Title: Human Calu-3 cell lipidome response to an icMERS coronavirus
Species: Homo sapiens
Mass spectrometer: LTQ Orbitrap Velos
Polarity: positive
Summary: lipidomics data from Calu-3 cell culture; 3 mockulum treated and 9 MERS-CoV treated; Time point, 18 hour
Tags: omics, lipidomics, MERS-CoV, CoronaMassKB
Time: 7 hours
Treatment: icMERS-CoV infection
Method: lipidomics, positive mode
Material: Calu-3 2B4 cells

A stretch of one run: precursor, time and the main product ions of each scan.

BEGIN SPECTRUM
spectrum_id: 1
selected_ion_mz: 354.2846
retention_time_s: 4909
(103.001,999)
(174.225,37)
(175.035,439)
(269.105,30)
(294.181,80)
(295.180,24)
(296.260,32)
(319.236,26)
(336.246,205)
(337.190,189)
END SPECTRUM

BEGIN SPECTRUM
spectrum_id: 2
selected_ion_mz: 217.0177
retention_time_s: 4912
(114.121,74)
(115.100,150)
(155.026,451)
(157.085,999)
(157.946,156)
(173.120,313)
(174.163,175)
(175.222,130)
(199.119,619)
(200.155,95)
END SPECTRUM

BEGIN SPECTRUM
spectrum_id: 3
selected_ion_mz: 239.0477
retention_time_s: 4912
(116.968,402)
(117.971,180)
(138.001,412)
(162.001,214)
(179.027,617)
(180.995,276)
(182.154,56)
(195.036,462)
(196.040,999)
(197.041,320)
END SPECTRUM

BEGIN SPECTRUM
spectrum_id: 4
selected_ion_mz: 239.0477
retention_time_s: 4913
(178.022,25)
(178.958,562)
(181.092,32)
(182.098,39)
(194.982,457)
(195.986,999)
(196.997,191)
(220.154,32)
(221.105,184)
(222.153,38)
END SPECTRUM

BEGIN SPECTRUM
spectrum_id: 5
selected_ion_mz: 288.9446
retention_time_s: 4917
(104.992,999)
(106.086,297)
(116.909,18)
(144.941,19)
(172.972,182)
(174.915,104)
(206.953,23)
(227.201,130)
(228.204,22)
(229.034,58)
END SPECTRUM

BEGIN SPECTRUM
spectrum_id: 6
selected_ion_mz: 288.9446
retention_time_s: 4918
(88.053,134)
(104.882,581)
(106.024,999)
(206.981,92)
(227.144,325)
(229.086,219)
(230.944,149)
(247.045,104)
(270.234,230)
(271.150,375)
END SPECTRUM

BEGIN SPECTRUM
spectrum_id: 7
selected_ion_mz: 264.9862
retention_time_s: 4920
(95.085,27)
(97.101,29)
(109.101,25)
(207.003,38)
(221.993,70)
(222.977,999)
(223.979,203)
(241.988,29)
(247.243,71)
(264.987,762)
END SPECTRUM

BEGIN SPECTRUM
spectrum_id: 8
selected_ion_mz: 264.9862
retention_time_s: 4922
(81.043,68)
(109.015,57)
(149.105,56)
(163.200,72)
(165.158,61)
(177.197,68)
(181.097,60)
(205.157,110)
(246.200,147)
(247.231,999)
END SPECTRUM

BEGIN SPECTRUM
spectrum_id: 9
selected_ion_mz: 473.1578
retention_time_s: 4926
(103.075,112)
(104.992,224)
(116.968,60)
(195.036,636)
(237.084,463)
(296.940,45)
(320.966,50)
(361.157,260)
(363.016,47)
(417.220,999)
END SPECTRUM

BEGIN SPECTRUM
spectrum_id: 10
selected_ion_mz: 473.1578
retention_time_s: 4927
(195.041,128)
(237.028,999)
(412.738,78)
(413.378,125)
(415.096,140)
(416.365,58)
(417.268,866)
(454.406,113)
(455.492,278)
(456.456,72)
END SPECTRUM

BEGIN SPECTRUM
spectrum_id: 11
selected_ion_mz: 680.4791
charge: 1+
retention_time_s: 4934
(594.681,116)
(595.356,219)
(620.371,522)
(621.257,199)
(622.240,281)
(623.118,344)
(624.480,549)
(661.728,141)
(662.621,999)
(663.649,505)
END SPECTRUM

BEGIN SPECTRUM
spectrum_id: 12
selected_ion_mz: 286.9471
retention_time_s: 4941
(104.932,999)
(197.160,67)
(204.990,152)
(226.106,106)
(227.105,118)
(228.781,279)
(242.748,119)
(268.301,213)
(269.168,512)
(270.149,93)
END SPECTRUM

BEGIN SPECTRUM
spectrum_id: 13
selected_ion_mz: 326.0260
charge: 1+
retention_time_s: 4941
(98.984,187)
(183.023,53)
(223.995,236)
(224.979,539)
(233.036,92)
(249.975,107)
(266.006,186)
(266.988,999)
(267.012,154)
(267.995,56)
END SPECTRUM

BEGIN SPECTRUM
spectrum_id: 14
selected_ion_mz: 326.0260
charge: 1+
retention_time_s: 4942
(221.188,130)
(245.122,172)
(251.058,735)
(253.167,170)
(267.112,999)
(268.194,184)
(285.274,167)
(308.359,410)
(309.277,762)
(310.316,192)
END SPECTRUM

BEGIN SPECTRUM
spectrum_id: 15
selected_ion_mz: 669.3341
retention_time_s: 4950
(283.211,617)
(295.226,460)
(311.301,713)
(340.040,179)
(587.344,145)
(609.394,500)
(611.051,999)
(650.771,269)
(651.744,688)
(652.524,312)
END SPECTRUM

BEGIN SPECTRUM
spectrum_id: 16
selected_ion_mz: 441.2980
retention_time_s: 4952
(259.150,521)
(309.301,245)
(311.305,274)
(315.225,516)
(367.357,303)
(381.293,935)
(383.330,438)
(399.267,239)
(423.378,999)
(424.379,335)
END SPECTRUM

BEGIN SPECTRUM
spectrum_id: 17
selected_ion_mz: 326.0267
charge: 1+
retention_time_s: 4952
(181.023,12)
(222.994,36)
(223.979,98)
(224.979,415)
(233.165,19)
(248.974,18)
(265.005,28)
(266.006,390)
(266.990,999)
(267.116,13)
END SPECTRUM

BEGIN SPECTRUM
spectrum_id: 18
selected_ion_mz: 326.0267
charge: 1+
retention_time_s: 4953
(181.138,99)
(193.122,152)
(265.290,209)
(266.035,766)
(267.075,383)
(268.195,99)
(283.273,152)
(307.279,630)
(308.259,999)
(309.202,197)
END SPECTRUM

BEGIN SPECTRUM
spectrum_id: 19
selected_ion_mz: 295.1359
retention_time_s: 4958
(179.033,114)
(207.187,91)
(235.154,400)
(237.113,449)
(249.303,142)
(253.190,123)
(259.302,115)
(276.321,200)
(277.257,999)
(278.290,109)
END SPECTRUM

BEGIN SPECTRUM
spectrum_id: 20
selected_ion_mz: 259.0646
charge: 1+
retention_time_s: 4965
(132.941,117)
(156.996,350)
(175.102,135)
(176.973,283)
(199.173,352)
(215.188,171)
(216.984,599)
(240.128,567)
(241.120,999)
(242.144,265)
END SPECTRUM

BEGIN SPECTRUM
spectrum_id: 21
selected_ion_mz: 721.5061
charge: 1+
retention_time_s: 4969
(104.993,25)
(117.973,24)
(184.073,999)
(185.077,119)
(207.966,29)
(210.186,23)
(296.349,23)
(302.931,27)
(398.026,26)
(580.185,22)
END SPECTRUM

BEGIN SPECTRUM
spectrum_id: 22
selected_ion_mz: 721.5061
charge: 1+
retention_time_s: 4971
(184.033,621)
(397.403,257)
(661.555,923)
(662.734,300)
(663.736,337)
(678.870,241)
(685.627,199)
(702.750,505)
(703.676,999)
(704.709,413)
END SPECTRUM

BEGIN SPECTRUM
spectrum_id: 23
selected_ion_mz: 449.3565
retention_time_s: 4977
(141.023,248)
(142.174,268)
(290.205,327)
(291.189,208)
(309.138,178)
(389.272,298)
(391.296,189)
(413.489,144)
(431.442,999)
(432.500,184)
END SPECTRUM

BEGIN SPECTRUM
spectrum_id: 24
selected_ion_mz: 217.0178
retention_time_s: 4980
(59.059,242)
(111.082,54)
(114.087,52)
(155.125,240)
(156.980,999)
(157.849,214)
(171.221,54)
(173.154,345)
(175.080,90)
(198.988,562)
END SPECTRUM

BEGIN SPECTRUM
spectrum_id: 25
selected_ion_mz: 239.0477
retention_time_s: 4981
(116.968,963)
(117.971,432)
(138.001,516)
(162.001,221)
(179.027,291)
(180.995,286)
(182.154,93)
(195.036,459)
(196.040,999)
(197.041,240)
END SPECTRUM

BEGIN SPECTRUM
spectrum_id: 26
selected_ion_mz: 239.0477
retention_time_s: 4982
(178.142,28)
(179.041,530)
(181.064,37)
(193.190,27)
(195.037,422)
(196.049,999)
(197.101,170)
(220.243,42)
(221.192,133)
(222.182,39)
END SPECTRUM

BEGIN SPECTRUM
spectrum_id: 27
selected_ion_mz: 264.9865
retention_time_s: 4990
(95.085,28)
(109.101,23)
(121.101,21)
(207.004,34)
(221.993,59)
(222.977,999)
(223.979,232)
(241.988,41)
(247.243,58)
(264.987,779)
END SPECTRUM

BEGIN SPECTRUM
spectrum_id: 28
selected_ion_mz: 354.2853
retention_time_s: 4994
(102.972,999)
(175.023,508)
(182.063,20)
(272.172,18)
(294.212,50)
(295.289,19)
(310.186,17)
(319.259,37)
(336.274,149)
(337.293,303)
END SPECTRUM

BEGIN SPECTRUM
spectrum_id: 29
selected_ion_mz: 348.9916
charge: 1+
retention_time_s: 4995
(187.095,111)
(195.120,115)
(263.206,132)
(288.287,107)
(289.284,453)
(291.147,170)
(306.208,176)
(313.202,156)
(331.368,999)
(340.352,151)
END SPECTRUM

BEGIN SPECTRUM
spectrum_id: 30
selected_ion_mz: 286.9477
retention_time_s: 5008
(104.933,999)
(184.183,54)
(203.205,55)
(205.065,138)
(213.073,51)
(227.173,49)
(229.028,227)
(243.221,57)
(268.273,152)
(269.222,300)
END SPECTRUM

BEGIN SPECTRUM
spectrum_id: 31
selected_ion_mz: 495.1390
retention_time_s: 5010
(259.019,999)
(383.247,51)
(412.375,36)
(413.303,73)
(435.384,122)
(437.337,57)
(439.247,936)
(476.475,121)
(477.466,236)
(478.548,40)
END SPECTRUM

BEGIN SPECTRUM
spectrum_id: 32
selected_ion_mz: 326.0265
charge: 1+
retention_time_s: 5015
(98.984,173)
(153.070,50)
(223.995,185)
(224.979,553)
(233.036,98)
(249.975,94)
(266.006,191)
(266.987,999)
(267.012,173)
(267.993,49)
END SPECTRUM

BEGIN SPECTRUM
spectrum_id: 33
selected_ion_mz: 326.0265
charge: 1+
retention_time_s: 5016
(183.115,121)
(197.151,155)
(239.243,135)
(245.087,130)
(251.137,360)
(267.097,999)
(285.344,156)
(308.294,230)
(309.296,587)
(310.334,115)
END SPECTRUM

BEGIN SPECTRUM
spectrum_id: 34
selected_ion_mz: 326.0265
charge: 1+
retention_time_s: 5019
(139.997,16)
(222.994,46)
(223.979,182)
(224.979,914)
(233.165,18)
(248.974,17)
(265.005,30)
(266.006,351)
(266.990,999)
(267.117,19)
END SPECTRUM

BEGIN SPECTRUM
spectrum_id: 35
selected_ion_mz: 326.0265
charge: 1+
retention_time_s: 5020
(181.042,143)
(265.201,306)
(265.988,825)
(267.156,389)
(268.231,258)
(284.275,185)
(290.218,157)
(307.203,999)
(308.157,584)
(309.182,127)
END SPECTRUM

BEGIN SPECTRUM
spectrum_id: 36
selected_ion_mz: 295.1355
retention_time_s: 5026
(179.084,92)
(207.233,98)
(221.255,85)
(235.140,215)
(237.189,324)
(249.263,68)
(253.265,91)
(259.256,143)
(277.239,999)
(278.282,85)
END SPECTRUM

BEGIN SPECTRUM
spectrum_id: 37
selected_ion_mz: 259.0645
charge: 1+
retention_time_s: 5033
(156.954,451)
(177.117,154)
(198.256,149)
(199.227,212)
(215.174,166)
(217.021,999)
(230.292,118)
(231.196,174)
(240.206,159)
(241.246,792)
END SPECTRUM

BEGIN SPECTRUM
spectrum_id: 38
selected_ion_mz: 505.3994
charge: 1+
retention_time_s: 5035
(423.162,123)
(445.277,453)
(446.375,98)
(447.307,185)
(486.760,158)
(487.531,999)
(488.429,237)
(489.197,59)
(496.842,252)
(497.524,124)
END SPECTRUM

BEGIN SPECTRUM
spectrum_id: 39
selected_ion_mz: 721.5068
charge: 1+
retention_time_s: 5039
(184.046,691)
(597.703,168)
(636.441,310)
(660.844,212)
(661.572,859)
(662.536,249)
(663.541,641)
(702.802,367)
(703.774,999)
(704.581,304)
END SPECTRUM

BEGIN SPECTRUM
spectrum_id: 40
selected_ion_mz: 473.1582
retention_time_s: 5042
(103.075,136)
(104.992,253)
(116.969,89)
(195.036,716)
(237.083,344)
(296.942,54)
(320.967,60)
(325.163,42)
(361.157,373)
(417.220,999)
END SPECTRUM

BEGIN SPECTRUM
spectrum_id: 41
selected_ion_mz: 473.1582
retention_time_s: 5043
(195.048,87)
(237.075,999)
(291.014,67)
(388.240,79)
(413.341,102)
(415.279,103)
(417.321,650)
(454.496,98)
(455.427,275)
(456.366,79)
END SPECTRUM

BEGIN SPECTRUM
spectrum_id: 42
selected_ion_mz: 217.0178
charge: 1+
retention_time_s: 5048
(111.111,91)
(114.154,77)
(115.000,137)
(155.087,231)
(157.072,999)
(158.007,59)
(161.047,93)
(173.091,255)
(175.111,73)
(199.136,466)
END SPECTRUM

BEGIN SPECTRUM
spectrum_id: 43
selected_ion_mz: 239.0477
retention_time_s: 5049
(116.968,988)
(117.971,422)
(138.001,429)
(162.001,170)
(179.027,241)
(180.995,219)
(182.155,84)
(195.037,466)
(196.040,999)
(197.041,229)
END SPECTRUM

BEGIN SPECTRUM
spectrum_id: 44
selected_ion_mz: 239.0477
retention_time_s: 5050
(178.986,517)
(181.012,43)
(182.143,30)
(194.978,479)
(195.981,999)
(196.977,252)
(203.046,36)
(220.147,24)
(221.179,187)
(222.261,36)
END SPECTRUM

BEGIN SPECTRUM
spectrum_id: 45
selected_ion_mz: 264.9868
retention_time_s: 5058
(95.086,25)
(97.101,23)
(104.992,23)
(207.004,32)
(221.993,57)
(222.977,999)
(223.979,218)
(241.988,29)
(247.243,60)
(264.987,754)
END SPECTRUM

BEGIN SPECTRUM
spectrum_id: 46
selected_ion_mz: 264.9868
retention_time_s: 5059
(121.106,74)
(123.090,112)
(135.087,67)
(137.075,79)
(163.145,95)
(205.045,125)
(207.051,112)
(219.176,98)
(246.197,148)
(247.205,999)
END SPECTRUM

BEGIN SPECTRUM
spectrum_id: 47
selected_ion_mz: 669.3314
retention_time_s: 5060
(283.259,560)
(295.346,456)
(311.325,973)
(312.332,223)
(584.421,232)
(609.273,464)
(611.191,999)
(650.579,246)
(651.599,706)
(652.472,338)
END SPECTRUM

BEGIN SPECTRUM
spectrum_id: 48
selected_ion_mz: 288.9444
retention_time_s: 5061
(104.992,999)
(106.086,408)
(116.909,68)
(144.940,52)
(172.972,252)
(174.915,245)
(174.946,31)
(227.201,212)
(228.205,32)
(229.035,29)
END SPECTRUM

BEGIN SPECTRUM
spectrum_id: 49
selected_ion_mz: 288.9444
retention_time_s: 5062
(104.908,647)
(106.056,999)
(227.260,264)
(229.112,239)
(230.977,176)
(243.167,89)
(247.119,79)
(270.149,196)
(271.216,454)
(272.250,49)
END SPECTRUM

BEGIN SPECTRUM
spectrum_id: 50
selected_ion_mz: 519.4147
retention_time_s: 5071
(434.149,86)
(435.415,75)
(445.320,73)
(457.479,121)
(459.365,428)
(460.380,105)
(461.356,168)
(475.469,76)
(501.482,999)
(502.551,190)
END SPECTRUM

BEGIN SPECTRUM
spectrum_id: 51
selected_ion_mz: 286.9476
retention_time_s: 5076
(104.931,999)
(177.134,66)
(205.068,135)
(226.195,73)
(227.095,92)
(228.954,150)
(244.218,98)
(245.167,92)
(268.212,176)
(269.293,305)
END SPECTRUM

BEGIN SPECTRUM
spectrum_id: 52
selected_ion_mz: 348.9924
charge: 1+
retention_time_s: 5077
(233.055,95)
(267.034,206)
(289.151,228)
(291.072,220)
(303.261,106)
(306.134,125)
(321.275,131)
(330.167,168)
(331.242,999)
(332.254,129)
END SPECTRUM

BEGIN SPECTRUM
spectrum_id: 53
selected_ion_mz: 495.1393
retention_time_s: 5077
(217.018,17)
(259.065,999)
(327.077,18)
(383.141,131)
(439.204,440)
END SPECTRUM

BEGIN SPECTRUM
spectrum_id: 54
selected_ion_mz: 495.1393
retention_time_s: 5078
(259.004,999)
(383.101,70)
(413.287,51)
(434.344,43)
(435.352,129)
(437.302,35)
(439.230,903)
(476.443,134)
(477.393,199)
(478.405,31)
END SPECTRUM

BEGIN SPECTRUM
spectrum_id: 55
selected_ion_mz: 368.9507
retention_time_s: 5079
(104.992,999)
(106.086,59)
(209.079,26)
(237.111,34)
(265.899,22)
(283.909,97)
(295.152,29)
(308.890,23)
(326.902,32)
(327.078,84)
END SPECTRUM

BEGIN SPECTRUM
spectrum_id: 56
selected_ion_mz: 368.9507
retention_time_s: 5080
(186.915,74)
(286.961,999)
(295.130,51)
(308.181,84)
(309.091,176)
(311.246,113)
(327.149,57)
(333.366,71)
(350.328,127)
(351.371,279)
END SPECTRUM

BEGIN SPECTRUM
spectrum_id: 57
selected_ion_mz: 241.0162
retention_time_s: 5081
(180.051,72)
(181.006,999)
(181.939,535)
(183.168,60)
(195.216,68)
(197.143,63)
(199.149,106)
(205.239,90)
(222.182,182)
(223.158,444)
END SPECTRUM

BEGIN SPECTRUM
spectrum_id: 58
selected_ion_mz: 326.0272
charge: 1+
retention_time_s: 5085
(98.984,267)
(153.070,153)
(223.995,300)
(224.979,984)
(233.037,241)
(249.975,107)
(251.047,122)
(266.006,165)
(266.988,999)
(267.010,117)
END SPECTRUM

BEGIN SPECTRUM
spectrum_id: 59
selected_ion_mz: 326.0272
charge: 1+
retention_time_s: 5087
(137.079,148)
(183.028,166)
(197.004,203)
(245.120,244)
(250.959,502)
(267.039,999)
(285.236,256)
(291.309,123)
(308.312,259)
(309.256,549)
END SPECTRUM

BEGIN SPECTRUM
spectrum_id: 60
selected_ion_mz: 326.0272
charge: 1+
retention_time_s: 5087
(139.998,13)
(222.994,47)
(223.979,188)
(224.979,748)
(233.165,19)
(248.974,16)
(265.005,32)
(266.006,367)
(266.990,999)
(267.118,16)
END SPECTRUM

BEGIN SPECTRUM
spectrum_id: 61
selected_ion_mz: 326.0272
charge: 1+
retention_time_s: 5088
(183.059,128)
(237.182,130)
(238.120,155)
(265.144,387)
(266.024,737)
(267.168,310)
(284.217,188)
(307.261,999)
(308.245,790)
(309.247,439)
END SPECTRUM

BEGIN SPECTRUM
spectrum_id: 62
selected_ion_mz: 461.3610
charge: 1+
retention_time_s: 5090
(123.116,75)
(138.001,67)
(149.023,999)
(179.027,100)
(181.083,101)
(195.101,68)
(222.977,79)
(255.121,107)
(269.135,66)
(373.344,68)
END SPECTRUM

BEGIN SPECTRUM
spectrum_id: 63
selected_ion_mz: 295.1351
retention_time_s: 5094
(123.083,95)
(169.115,70)
(179.012,151)
(221.166,77)
(235.117,280)
(237.079,406)
(259.196,126)
(276.318,170)
(277.200,999)
(278.264,143)
END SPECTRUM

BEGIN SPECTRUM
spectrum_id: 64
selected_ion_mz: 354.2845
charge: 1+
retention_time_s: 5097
(103.048,999)
(151.858,16)
(175.096,449)
(273.283,21)
(294.156,53)
(295.095,19)
(296.104,30)
(317.762,17)
(336.240,202)
(337.257,254)
END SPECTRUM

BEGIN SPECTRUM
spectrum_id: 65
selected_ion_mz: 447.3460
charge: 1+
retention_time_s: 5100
(85.026,333)
(99.032,278)
(141.069,999)
(148.991,155)
(166.981,37)
(289.168,951)
(307.178,531)
(387.163,29)
(389.255,27)
(429.440,74)
END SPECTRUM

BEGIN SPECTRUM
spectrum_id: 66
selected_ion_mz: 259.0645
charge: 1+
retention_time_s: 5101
(156.810,556)
(175.130,148)
(189.096,193)
(199.137,348)
(203.130,151)
(216.980,999)
(223.180,165)
(240.273,174)
(241.161,747)
(242.113,342)
END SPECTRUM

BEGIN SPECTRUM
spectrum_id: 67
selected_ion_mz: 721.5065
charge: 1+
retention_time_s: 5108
(184.062,436)
(639.228,210)
(660.860,304)
(661.655,736)
(662.858,263)
(663.753,317)
(677.734,269)
(702.683,514)
(703.656,999)
(704.695,414)
END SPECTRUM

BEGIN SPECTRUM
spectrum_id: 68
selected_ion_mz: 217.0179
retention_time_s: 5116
(115.103,138)
(155.090,301)
(156.080,206)
(157.043,999)
(157.932,334)
(173.134,701)
(175.142,135)
(176.027,157)
(189.133,107)
(199.106,469)
END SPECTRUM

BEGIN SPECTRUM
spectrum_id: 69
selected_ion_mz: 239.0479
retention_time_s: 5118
(116.968,999)
(117.971,436)
(138.001,454)
(162.001,163)
(179.027,180)
(180.995,238)
(182.154,79)
(195.036,352)
(196.040,752)
(197.041,177)
END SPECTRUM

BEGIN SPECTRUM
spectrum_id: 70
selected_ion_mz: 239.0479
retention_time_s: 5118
(178.975,617)
(181.089,28)
(182.168,53)
(194.976,482)
(195.988,999)
(197.023,285)
(203.119,35)
(220.069,29)
(221.165,218)
(222.133,47)
END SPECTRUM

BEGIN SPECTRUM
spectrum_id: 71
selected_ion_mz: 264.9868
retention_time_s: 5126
(95.085,24)
(97.101,31)
(121.101,21)
(221.993,65)
(222.977,999)
(223.979,266)
(241.988,25)
(247.242,78)
(247.972,22)
(264.987,789)
END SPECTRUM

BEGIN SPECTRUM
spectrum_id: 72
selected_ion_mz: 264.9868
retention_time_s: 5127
(134.889,78)
(149.116,71)
(163.171,89)
(165.172,84)
(177.117,144)
(205.207,165)
(222.156,77)
(223.130,97)
(246.292,146)
(247.231,999)
END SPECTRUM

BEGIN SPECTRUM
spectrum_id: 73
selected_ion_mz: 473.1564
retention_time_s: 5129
(103.075,139)
(104.992,276)
(116.968,164)
(195.036,999)
(237.083,177)
(267.118,81)
(296.942,119)
(305.094,209)
(361.157,703)
(417.220,766)
END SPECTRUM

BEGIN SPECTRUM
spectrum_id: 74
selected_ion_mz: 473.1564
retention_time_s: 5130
(194.987,83)
(237.047,999)
(385.374,49)
(391.164,62)
(413.239,138)
(415.262,142)
(417.274,689)
(454.359,165)
(455.449,278)
(456.266,88)
END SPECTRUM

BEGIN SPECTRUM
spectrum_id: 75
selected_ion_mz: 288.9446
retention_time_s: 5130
(104.992,999)
(106.086,320)
(116.909,28)
(144.941,20)
(172.972,203)
(174.915,153)
(206.954,22)
(227.201,149)
(228.206,25)
(229.034,59)
END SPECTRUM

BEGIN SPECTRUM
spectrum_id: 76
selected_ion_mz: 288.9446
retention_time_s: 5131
(88.113,140)
(104.947,562)
(105.980,999)
(149.133,68)
(228.187,147)
(229.121,242)
(231.067,148)
(247.003,70)
(270.314,230)
(271.232,438)
END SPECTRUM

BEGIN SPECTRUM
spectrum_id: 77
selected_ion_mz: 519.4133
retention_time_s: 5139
(97.101,650)
(109.101,999)
(179.027,808)
(193.783,553)
(272.885,557)
(322.344,580)
(331.222,568)
(369.757,562)
(441.911,561)
(501.483,694)
END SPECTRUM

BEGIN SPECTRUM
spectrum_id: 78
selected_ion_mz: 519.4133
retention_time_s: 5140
(393.403,55)
(431.423,90)
(433.999,99)
(437.215,82)
(459.362,336)
(461.352,198)
(462.260,64)
(483.575,70)
(501.480,999)
(502.392,144)
END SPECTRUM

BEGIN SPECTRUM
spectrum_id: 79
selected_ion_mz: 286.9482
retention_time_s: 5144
(104.948,999)
(205.019,164)
(213.082,53)
(226.225,51)
(227.154,127)
(228.911,212)
(229.966,50)
(245.024,77)
(269.230,311)
(270.277,81)
END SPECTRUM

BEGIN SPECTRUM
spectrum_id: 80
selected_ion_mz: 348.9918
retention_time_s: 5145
(187.081,119)
(195.202,114)
(261.174,129)
(267.054,162)
(289.194,439)
(291.223,230)
(307.327,134)
(330.321,248)
(331.365,999)
(332.258,169)
END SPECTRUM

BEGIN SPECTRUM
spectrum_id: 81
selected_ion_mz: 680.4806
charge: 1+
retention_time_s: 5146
(595.364,238)
(598.503,111)
(620.428,356)
(621.484,139)
(622.456,281)
(623.322,237)
(624.533,341)
(662.036,199)
(662.761,999)
(663.709,516)
END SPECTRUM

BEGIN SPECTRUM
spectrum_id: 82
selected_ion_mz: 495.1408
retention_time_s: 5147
(95.085,24)
(104.993,15)
(109.101,19)
(209.078,12)
(217.018,23)
(251.125,11)
(259.065,999)
(327.079,157)
(383.141,489)
(439.204,699)
END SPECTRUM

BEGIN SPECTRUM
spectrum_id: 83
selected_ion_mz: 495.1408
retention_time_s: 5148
(259.013,999)
(383.217,44)
(413.230,104)
(435.326,101)
(437.349,39)
(439.205,909)
(459.515,35)
(476.493,118)
(477.377,223)
(478.460,39)
END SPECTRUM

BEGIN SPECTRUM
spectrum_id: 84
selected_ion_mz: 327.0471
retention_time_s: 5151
(98.984,166)
(163.034,42)
(174.993,59)
(223.995,151)
(224.979,378)
(249.975,71)
(266.006,187)
(266.987,999)
(267.011,237)
(267.994,58)
END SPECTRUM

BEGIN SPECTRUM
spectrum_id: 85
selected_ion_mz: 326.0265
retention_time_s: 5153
(211.080,122)
(237.137,166)
(263.232,118)
(265.169,325)
(265.999,938)
(267.086,228)
(284.193,146)
(307.228,839)
(308.239,999)
(309.230,293)
END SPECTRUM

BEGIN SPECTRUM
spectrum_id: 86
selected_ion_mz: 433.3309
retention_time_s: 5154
(98.984,999)
(104.992,334)
(149.024,383)
(186.996,590)
(208.954,254)
(210.950,324)
(212.948,61)
(239.001,236)
(268.998,108)
(320.919,95)
END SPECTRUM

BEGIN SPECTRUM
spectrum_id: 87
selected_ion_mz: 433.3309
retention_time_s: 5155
(85.108,391)
(127.019,561)
(141.066,640)
(148.947,372)
(269.084,659)
(275.179,889)
(289.129,638)
(293.228,397)
(415.481,999)
(416.392,531)
END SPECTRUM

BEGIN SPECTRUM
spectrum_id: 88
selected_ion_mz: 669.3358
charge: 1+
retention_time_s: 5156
(283.208,807)
(295.306,616)
(311.288,901)
(312.342,266)
(584.119,254)
(609.449,616)
(611.103,912)
(650.803,520)
(651.676,999)
(652.476,425)
END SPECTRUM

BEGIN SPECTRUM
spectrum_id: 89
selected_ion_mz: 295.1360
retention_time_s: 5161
(149.094,87)
(179.056,122)
(207.188,99)
(235.166,281)
(237.104,390)
(253.262,81)
(259.279,204)
(276.094,89)
(277.193,999)
(278.236,164)
END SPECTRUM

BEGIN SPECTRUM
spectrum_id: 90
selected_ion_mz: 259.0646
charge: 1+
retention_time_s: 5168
(156.903,318)
(177.066,176)
(185.046,131)
(198.166,93)
(199.144,354)
(203.124,93)
(216.943,999)
(240.250,248)
(241.218,966)
(242.131,91)
END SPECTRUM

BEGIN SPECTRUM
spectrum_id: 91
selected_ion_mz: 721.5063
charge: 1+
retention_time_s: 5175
(184.035,430)
(397.429,326)
(493.497,135)
(597.717,147)
(638.865,132)
(661.505,958)
(663.550,506)
(702.708,299)
(703.736,999)
(704.790,205)
END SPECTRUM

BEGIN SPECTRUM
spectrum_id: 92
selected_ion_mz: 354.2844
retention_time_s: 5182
(103.003,999)
(175.056,460)
(269.053,22)
(294.238,27)
(295.187,35)
(296.248,34)
(318.266,27)
(319.248,24)
(336.256,156)
(337.264,201)
END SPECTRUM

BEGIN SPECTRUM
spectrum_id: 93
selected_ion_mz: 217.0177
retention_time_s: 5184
(129.116,164)
(147.159,131)
(155.146,248)
(157.135,997)
(157.985,172)
(173.143,698)
(175.102,159)
(175.992,130)
(199.141,999)
(200.034,139)
END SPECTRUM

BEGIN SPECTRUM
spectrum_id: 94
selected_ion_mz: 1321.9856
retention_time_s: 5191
(1234.208,287)
(1237.647,297)
(1261.819,362)
(1263.277,305)
(1265.892,320)
(1279.225,292)
(1286.276,273)
(1303.546,390)
(1304.437,999)
(1313.059,578)
END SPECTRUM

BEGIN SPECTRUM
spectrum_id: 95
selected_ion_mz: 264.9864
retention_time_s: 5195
(95.085,24)
(97.101,21)
(149.133,21)
(221.993,63)
(222.977,999)
(223.979,238)
(224.980,24)
(241.988,35)
(247.243,70)
(264.987,801)
END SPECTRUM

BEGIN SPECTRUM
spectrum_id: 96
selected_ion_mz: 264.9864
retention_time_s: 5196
(95.134,64)
(137.119,76)
(151.133,54)
(177.063,104)
(205.198,120)
(207.202,60)
(223.261,70)
(229.239,57)
(246.259,233)
(247.198,999)
END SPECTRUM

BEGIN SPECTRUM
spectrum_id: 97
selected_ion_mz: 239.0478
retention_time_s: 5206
(116.968,999)
(117.971,452)
(138.001,403)
(138.985,80)
(162.001,151)
(179.027,98)
(180.995,181)
(195.036,227)
(196.040,474)
(197.041,126)
END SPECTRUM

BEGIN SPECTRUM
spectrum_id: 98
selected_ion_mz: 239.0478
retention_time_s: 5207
(133.083,20)
(178.199,30)
(179.083,450)
(181.111,34)
(182.167,49)
(195.028,399)
(196.048,999)
(197.012,283)
(220.268,39)
(222.247,28)
END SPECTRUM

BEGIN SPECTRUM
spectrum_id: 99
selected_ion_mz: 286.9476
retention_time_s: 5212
(105.036,999)
(205.043,99)
(213.169,45)
(226.185,65)
(227.189,146)
(229.031,197)
(241.096,109)
(245.220,45)
(269.261,227)
(270.149,49)
END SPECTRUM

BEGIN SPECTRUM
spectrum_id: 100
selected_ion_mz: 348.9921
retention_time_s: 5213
(187.034,116)
(233.076,125)
(261.276,180)
(266.951,272)
(289.195,264)
(290.728,181)
(313.225,116)
(321.323,108)
(330.280,266)
(331.209,999)
END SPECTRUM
